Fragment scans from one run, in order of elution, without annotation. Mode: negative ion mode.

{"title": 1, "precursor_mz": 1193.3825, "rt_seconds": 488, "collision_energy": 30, "masses": [1133.3611, 1133.4232], "heights": [100, 2]}

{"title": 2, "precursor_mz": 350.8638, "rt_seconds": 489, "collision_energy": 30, "masses": [59.0149, 61.9884, 99.9293, 116.9291, 171.0555, 238.8973, 248.9774, 262.8895, 262.9066, 288.9113, 314.8499], "heights": [33, 7, 5, 100, 3, 15, 23, 19, 31, 44, 17]}

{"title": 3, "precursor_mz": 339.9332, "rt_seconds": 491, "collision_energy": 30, "masses": [61.9888, 248.9743, 249.0075, 260.8620, 339.9291], "heights": [4, 100, 4, 7, 3]}

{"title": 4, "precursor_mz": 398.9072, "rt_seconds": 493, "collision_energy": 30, "masses": [59.0155, 61.9937, 238.8906, 254.9516, 272.9068, 272.9624, 298.8907, 298.9640, 298.9951, 300.8500, 310.9222, 316.9117, 316.9531, 316.9975, 318.8541, 318.8741, 318.8979, 320.9247, 332.8347, 336.8655, 336.9409, 340.8314, 354.8563, 354.8984, 362.8671, 362.8925, 362.9165, 380.8448], "heights": [92, 9, 100, 19, 83, 64, 83, 20, 9, 32, 26, 9, 28, 14, 14, 14, 21, 14, 7, 62, 21, 36, 22, 35, 29, 7, 22, 36]}

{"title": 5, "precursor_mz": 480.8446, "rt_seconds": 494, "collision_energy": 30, "masses": [265.1483, 340.8293, 380.9457, 402.7691, 402.7860, 420.7914], "heights": [8, 9, 3, 6, 14, 100]}

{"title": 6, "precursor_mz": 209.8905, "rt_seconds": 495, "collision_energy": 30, "masses": [42.0045, 62.9648, 78.9584, 80.9644, 158.9235], "heights": [3, 2, 100, 6, 12]}

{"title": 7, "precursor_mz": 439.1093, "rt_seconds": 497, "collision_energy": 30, "masses": [265.1465], "heights": [100]}

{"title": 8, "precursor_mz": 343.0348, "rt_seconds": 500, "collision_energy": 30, "masses": [59.0137, 126.9036, 178.9553, 201.0275, 238.9443, 254.9341, 267.8769, 280.8766, 280.9145, 283.2499, 283.2635, 298.8723], "heights": [46, 11, 46, 100, 5, 41, 5, 16, 48, 16, 35, 45]}

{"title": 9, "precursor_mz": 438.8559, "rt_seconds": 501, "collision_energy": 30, "masses": [265.1458], "heights": [100]}

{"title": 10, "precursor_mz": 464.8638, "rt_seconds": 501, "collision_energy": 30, "masses": [59.0144, 141.0173, 241.0162, 300.9722, 304.8898, 338.9319, 382.9043, 384.8749, 386.8872, 420.8062], "heights": [27, 37, 11, 12, 36, 64, 41, 41, 69, 100]}

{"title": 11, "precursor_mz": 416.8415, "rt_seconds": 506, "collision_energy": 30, "masses": [42.9990, 59.0146, 238.8910, 274.9368, 318.8726, 334.8348, 338.8350, 339.8388, 354.8642, 354.8830, 356.8069, 356.9864, 380.8819], "heights": [13, 100, 16, 42, 36, 28, 14, 71, 29, 48, 39, 19, 30]}

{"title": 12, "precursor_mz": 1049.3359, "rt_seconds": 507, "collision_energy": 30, "masses": [749.2314, 827.2504, 827.2825, 911.2849, 911.2978, 929.2672, 989.3241], "heights": [9, 24, 30, 7, 15, 3, 100]}

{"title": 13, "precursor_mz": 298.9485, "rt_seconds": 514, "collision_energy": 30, "masses": [59.0155, 78.9606, 119.0336, 142.9203, 154.9520, 156.9797, 158.9233, 158.9364, 172.9096, 172.9623, 176.9305, 178.9671, 198.9906, 201.0235, 214.9214, 216.9095, 216.9212, 216.9495, 223.0256, 236.9059, 238.8894, 254.9035, 258.8859, 260.8584, 260.8747, 262.8607, 280.8707, 280.9113], "heights": [19, 36, 7, 8, 8, 13, 34, 7, 14, 83, 8, 14, 26, 12, 12, 25, 9, 9, 49, 23, 38, 7, 9, 29, 26, 100, 18, 39]}

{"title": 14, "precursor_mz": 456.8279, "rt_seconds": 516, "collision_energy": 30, "masses": [59.0143, 61.9860, 126.9067, 141.0185, 265.1323, 265.1609, 318.8708, 336.8705, 356.8850, 356.9720, 358.8383, 368.8379, 374.8590, 378.7980, 378.8742, 394.8240, 394.8736, 394.8896, 396.8664, 402.8488, 412.9125, 420.8495, 438.8023, 438.8147, 438.8521, 438.8867, 438.9110, 438.9294], "heights": [19, 8, 4, 8, 17, 28, 31, 13, 36, 39, 20, 18, 20, 40, 25, 21, 7, 34, 34, 14, 98, 100, 7, 22, 29, 14, 14, 22]}

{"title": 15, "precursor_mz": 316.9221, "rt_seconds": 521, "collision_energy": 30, "masses": [43.0017, 59.0151, 61.9901, 78.9618, 116.9286, 142.9196, 159.0116, 160.8920, 176.8910, 194.9048, 195.9032, 212.9393, 216.9156, 216.9984, 234.9147, 238.8835, 254.8769, 254.9177, 256.9241, 256.9871, 272.8634, 280.8663, 280.8921, 280.9682, 298.8564, 298.8745, 298.8927, 298.9267], "heights": [3, 10, 8, 4, 100, 10, 15, 5, 9, 62, 3, 6, 10, 17, 7, 5, 15, 6, 8, 8, 3, 12, 9, 6, 8, 6, 6, 4]}

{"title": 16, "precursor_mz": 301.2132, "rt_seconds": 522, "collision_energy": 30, "masses": [43.0012, 59.0146, 78.9556, 115.0319, 126.9028, 159.0157, 174.9632, 200.8959, 200.9984, 201.0297, 238.9041, 241.2203, 256.8870, 282.9463], "heights": [23, 58, 8, 20, 25, 100, 49, 26, 78, 20, 28, 65, 44, 92]}

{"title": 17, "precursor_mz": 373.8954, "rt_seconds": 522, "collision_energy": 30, "masses": [59.0142, 61.9918, 199.0069, 247.9173, 277.8777, 289.8606], "heights": [87, 67, 100, 89, 47, 72]}

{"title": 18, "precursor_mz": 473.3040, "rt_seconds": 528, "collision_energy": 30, "masses": [59.0149, 145.0961, 429.2830, 443.2949, 473.2976], "heights": [53, 61, 38, 58, 100]}

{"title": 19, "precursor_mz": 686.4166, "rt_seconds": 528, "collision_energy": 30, "masses": [265.1440, 507.5812, 566.8707, 642.3639, 642.3885, 686.4191], "heights": [1, 6, 2, 4, 25, 100]}

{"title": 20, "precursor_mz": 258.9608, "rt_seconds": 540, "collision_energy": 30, "masses": [43.0012, 59.0133, 62.9675, 78.9589, 130.9492, 132.9532, 152.9253, 156.9444, 158.9230, 158.9337, 159.0172, 174.9077, 176.9329, 178.9304, 180.9464, 180.9811, 181.8915, 196.9022, 196.9228, 198.9075, 198.9442, 198.9593, 198.9951, 201.0548, 214.9177, 240.8772, 240.9119, 240.9610], "heights": [15, 13, 6, 77, 13, 7, 5, 8, 9, 5, 12, 6, 19, 10, 10, 21, 10, 18, 62, 19, 11, 15, 19, 8, 74, 9, 100, 7]}

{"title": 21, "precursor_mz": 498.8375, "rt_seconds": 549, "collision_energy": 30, "masses": [59.0157, 145.1004, 238.8831, 265.1465, 316.8681, 318.8596, 325.1814, 340.8306, 354.9150, 372.9611, 380.9206, 392.8219, 414.8583, 416.8643, 418.8163, 418.8637, 420.7902, 420.8521, 436.8505, 436.9355, 438.8120, 440.8603, 454.7888, 462.8173, 462.8384, 462.8946, 480.7526, 480.8968], "heights": [31, 36, 26, 85, 30, 71, 40, 70, 40, 16, 8, 25, 26, 9, 78, 9, 26, 17, 26, 9, 9, 44, 36, 9, 100, 36, 9, 64]}

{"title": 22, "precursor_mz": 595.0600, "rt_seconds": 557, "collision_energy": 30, "masses": [59.0146, 145.0973, 265.1436, 516.8287], "heights": [3, 14, 100, 3]}

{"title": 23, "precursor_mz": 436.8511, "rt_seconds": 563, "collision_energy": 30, "masses": [59.0148, 374.9004, 400.8129], "heights": [19, 100, 11]}

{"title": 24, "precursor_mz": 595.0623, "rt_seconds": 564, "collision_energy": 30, "masses": [59.0145, 265.1408, 501.8105, 502.2664, 536.7736], "heights": [4, 100, 6, 18, 6]}

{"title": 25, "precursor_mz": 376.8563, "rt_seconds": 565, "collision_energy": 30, "masses": [59.0138, 78.9603, 116.9274, 137.9399, 256.8855, 258.9114, 258.9340, 260.8612, 270.8854, 276.9239, 276.9405, 280.8466, 280.8642, 286.9144, 296.8724, 298.9621, 314.8293, 314.8637, 314.8859, 316.9036, 332.8537, 340.8431, 340.8713, 340.8937, 358.8320, 358.8512, 358.9067], "heights": [50, 15, 59, 12, 11, 11, 11, 53, 22, 16, 23, 22, 6, 54, 45, 17, 18, 51, 6, 6, 12, 86, 12, 8, 23, 100, 19]}

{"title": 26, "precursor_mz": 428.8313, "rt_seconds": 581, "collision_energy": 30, "masses": [59.0127, 60.9968, 116.9282, 145.0950, 236.8730, 248.9686, 254.8690, 254.8859, 255.0810, 264.9463, 264.9794, 302.9070, 312.8511, 314.8492, 329.9295, 332.8507, 337.9049, 339.9067, 339.9239, 348.8375, 366.8415, 374.7968, 392.7873, 410.9063, 412.2430], "heights": [100, 9, 65, 15, 31, 91, 13, 82, 13, 26, 20, 14, 29, 71, 15, 7, 22, 42, 33, 28, 8, 23, 32, 8, 16]}

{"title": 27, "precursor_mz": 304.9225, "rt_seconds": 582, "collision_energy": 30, "masses": [59.0211, 61.9911, 78.9588, 100.9749, 131.0495, 140.9645, 182.9222, 208.9431, 226.9505, 244.9621, 246.9154, 271.8966, 286.9192], "heights": [3, 3, 2, 2, 2, 3, 3, 2, 22, 8, 2, 2, 100]}

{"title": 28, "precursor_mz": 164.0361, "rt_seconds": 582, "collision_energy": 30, "masses": [42.0004], "heights": [100]}

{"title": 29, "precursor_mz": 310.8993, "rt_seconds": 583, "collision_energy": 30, "masses": [232.9251, 274.8808], "heights": [4, 100]}

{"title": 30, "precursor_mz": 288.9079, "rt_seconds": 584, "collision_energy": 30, "masses": [43.0008, 114.9402, 196.9011, 206.9353, 214.9066, 214.9195, 216.9040, 216.9152, 232.9237, 234.9185, 234.9287, 234.9436, 270.9192], "heights": [4, 18, 12, 8, 38, 25, 25, 8, 100, 22, 7, 13, 14]}

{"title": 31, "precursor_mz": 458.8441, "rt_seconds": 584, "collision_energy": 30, "masses": [43.0017, 340.8576, 376.8774, 380.8489, 422.8085, 422.8273, 422.8593, 422.8915, 440.8486], "heights": [9, 31, 5, 5, 23, 6, 100, 37, 23]}

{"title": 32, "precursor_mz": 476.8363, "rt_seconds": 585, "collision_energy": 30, "masses": [42.9992, 259.0608, 360.8651, 396.8309, 396.8912, 414.8035, 422.8288, 422.8770, 440.8082, 440.8379, 458.7893, 458.8372, 458.8945], "heights": [2, 8, 9, 39, 44, 52, 20, 20, 100, 59, 10, 73, 39]}

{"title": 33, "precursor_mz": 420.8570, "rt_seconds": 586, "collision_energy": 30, "masses": [43.0026, 59.0155, 78.9597, 116.9277, 141.0157, 169.0588, 169.0889, 213.0718, 265.1443, 266.1506, 274.9003, 317.9010, 320.8602, 320.8787, 320.9023, 324.9845, 338.8972, 340.8504, 341.8797, 342.8547, 358.8599, 360.9045, 384.8335, 384.8733, 384.9053, 384.9590, 402.8402, 402.8986], "heights": [10, 33, 13, 5, 9, 16, 6, 22, 16, 8, 8, 13, 4, 18, 13, 9, 9, 23, 9, 5, 24, 56, 100, 39, 17, 15, 37, 10]}

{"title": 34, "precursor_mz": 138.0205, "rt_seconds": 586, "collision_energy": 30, "masses": [45.9932, 76.9736, 92.0232, 108.0194], "heights": [9, 59, 32, 100]}

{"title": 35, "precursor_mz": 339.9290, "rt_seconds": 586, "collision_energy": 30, "masses": [61.9903, 248.9785], "heights": [16, 100]}

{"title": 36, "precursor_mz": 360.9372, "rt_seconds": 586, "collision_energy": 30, "masses": [42.9994, 59.0142, 96.9636, 265.1418, 274.8805, 280.9005, 298.8775, 342.8534, 342.9195], "heights": [3, 10, 10, 100, 25, 17, 35, 19, 28]}

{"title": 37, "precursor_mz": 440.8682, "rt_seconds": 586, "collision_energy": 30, "masses": [59.0117, 265.1469, 265.1763, 266.1522, 267.1412, 322.8806, 340.8672, 358.8853, 378.8498, 386.9273, 404.8374, 404.9165, 422.8266, 422.8529], "heights": [9, 100, 13, 40, 62, 7, 4, 19, 12, 20, 21, 12, 13, 57]}

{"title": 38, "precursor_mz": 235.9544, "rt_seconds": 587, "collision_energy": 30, "masses": [61.9889], "heights": [100]}

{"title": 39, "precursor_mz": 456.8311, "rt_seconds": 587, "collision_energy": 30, "masses": [43.0014, 78.9598, 116.9247, 318.8754, 320.8730, 332.8422, 340.8798, 358.8842, 360.8755, 374.8435, 378.8438, 390.9474, 394.8485, 402.8124, 402.8309, 402.8573, 402.8761, 420.8105, 420.8234, 420.8344, 420.8723, 438.8037, 438.8375], "heights": [6, 10, 10, 24, 12, 12, 25, 17, 9, 9, 35, 9, 14, 27, 39, 14, 14, 79, 14, 100, 23, 5, 57]}

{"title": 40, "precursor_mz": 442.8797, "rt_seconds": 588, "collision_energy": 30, "masses": [265.1501, 339.8746, 364.9053, 380.8609, 388.9342, 406.8647, 406.8928], "heights": [40, 61, 16, 97, 81, 100, 100]}

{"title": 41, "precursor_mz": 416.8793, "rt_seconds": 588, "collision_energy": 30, "masses": [43.0004, 59.0135, 78.9602, 300.9558, 317.8864, 318.8329, 336.8253, 362.8553, 380.8483, 380.8776, 398.8662, 398.8855], "heights": [21, 19, 10, 10, 15, 5, 15, 82, 100, 27, 66, 17]}

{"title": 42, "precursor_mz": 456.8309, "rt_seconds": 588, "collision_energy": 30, "masses": [78.9555, 239.1286, 265.1526, 318.8842, 340.8832, 351.0666, 402.8300, 420.8112, 420.8417, 438.7790], "heights": [3, 8, 3, 13, 10, 13, 10, 25, 100, 4]}

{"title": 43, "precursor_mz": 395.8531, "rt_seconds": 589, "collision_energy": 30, "masses": [59.0173, 78.9599, 116.9244, 116.9339, 255.8867, 274.8797, 359.8714, 377.8574], "heights": [18, 21, 37, 9, 100, 26, 60, 31]}

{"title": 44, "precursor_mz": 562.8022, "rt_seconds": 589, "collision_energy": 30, "masses": [248.9730, 248.9886, 339.9100, 462.8680, 471.9520, 471.9706, 482.7817, 508.8329, 526.7717, 526.7949, 526.8322, 526.8506, 544.7991, 544.8403], "heights": [21, 9, 100, 16, 77, 29, 20, 13, 13, 6, 31, 8, 34, 13]}

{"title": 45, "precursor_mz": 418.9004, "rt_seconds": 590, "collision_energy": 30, "masses": [43.0001, 59.0152, 116.9260, 274.8777, 298.8819, 316.8695, 318.8887, 319.8871, 336.9005, 337.8992, 338.8517, 340.8706, 340.9189, 352.8561, 356.8468, 356.8667, 358.8716, 364.8499, 364.9076, 382.8308, 382.8507, 382.8902, 382.9133, 382.9529, 400.8250, 400.8337, 400.8554, 400.8998], "heights": [7, 21, 23, 20, 17, 6, 65, 15, 20, 11, 32, 100, 11, 18, 7, 22, 40, 7, 21, 13, 48, 8, 32, 7, 15, 20, 20, 11]}

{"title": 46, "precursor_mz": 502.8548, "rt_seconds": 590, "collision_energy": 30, "masses": [418.8404, 440.8025, 466.8074, 466.8298, 466.8583, 466.8674, 484.8500], "heights": [67, 23, 12, 100, 71, 35, 36]}

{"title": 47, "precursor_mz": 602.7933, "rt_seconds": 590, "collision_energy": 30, "masses": [43.0011, 265.1458, 502.8413, 522.8026, 522.8580, 524.8301, 548.7989, 548.8235, 566.7682, 566.7887, 566.8231, 584.7702], "heights": [8, 23, 78, 43, 21, 53, 33, 77, 67, 89, 100, 23]}

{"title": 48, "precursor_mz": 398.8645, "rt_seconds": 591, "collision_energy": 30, "masses": [42.0036, 43.0027, 59.0161, 61.9867, 194.8997, 274.8857, 296.8594, 314.8735, 318.8524, 318.8926, 336.8689, 362.8513, 362.8967, 362.9154, 362.9341, 380.8580], "heights": [3, 3, 13, 6, 5, 2, 7, 25, 7, 11, 7, 100, 10, 5, 5, 29]}

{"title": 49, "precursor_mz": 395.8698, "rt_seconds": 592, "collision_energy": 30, "masses": [42.0034, 43.0008, 59.0125, 61.9884, 116.9245, 237.8767, 293.8925, 299.8744, 317.8911, 341.8786, 359.8458, 377.8920, 395.8654], "heights": [33, 8, 100, 27, 86, 39, 11, 55, 34, 12, 60, 62, 63]}

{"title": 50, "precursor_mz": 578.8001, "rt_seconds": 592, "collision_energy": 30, "masses": [444.8445, 462.8042, 478.8064, 478.8176, 498.8083, 524.7811, 524.7961, 524.8155, 524.8519, 542.7606, 542.7954, 542.8124, 542.8379, 560.7890], "heights": [37, 38, 35, 35, 16, 8, 16, 77, 12, 25, 57, 78, 8, 100]}

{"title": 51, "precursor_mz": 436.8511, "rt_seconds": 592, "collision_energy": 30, "masses": [318.8867, 336.8907, 340.8689, 352.8382, 352.8606, 358.8724, 400.7907, 400.8263, 400.8515, 418.8435, 418.8753, 436.8454], "heights": [23, 29, 29, 8, 12, 12, 13, 100, 26, 44, 13, 9]}

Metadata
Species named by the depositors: Galaxea fascicularis, Clavularia inflata
Acquired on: ABI Sciex 6600 TripleTOF
Sample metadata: method: HILIC, negative mode; material: whole coral holobiont; treatment: heat stress (33 °C); time: 72 h; chromatography: HILIC; ACQUITY UPLC BEH Amide (100 x 2.1mm,1.7um)
Title: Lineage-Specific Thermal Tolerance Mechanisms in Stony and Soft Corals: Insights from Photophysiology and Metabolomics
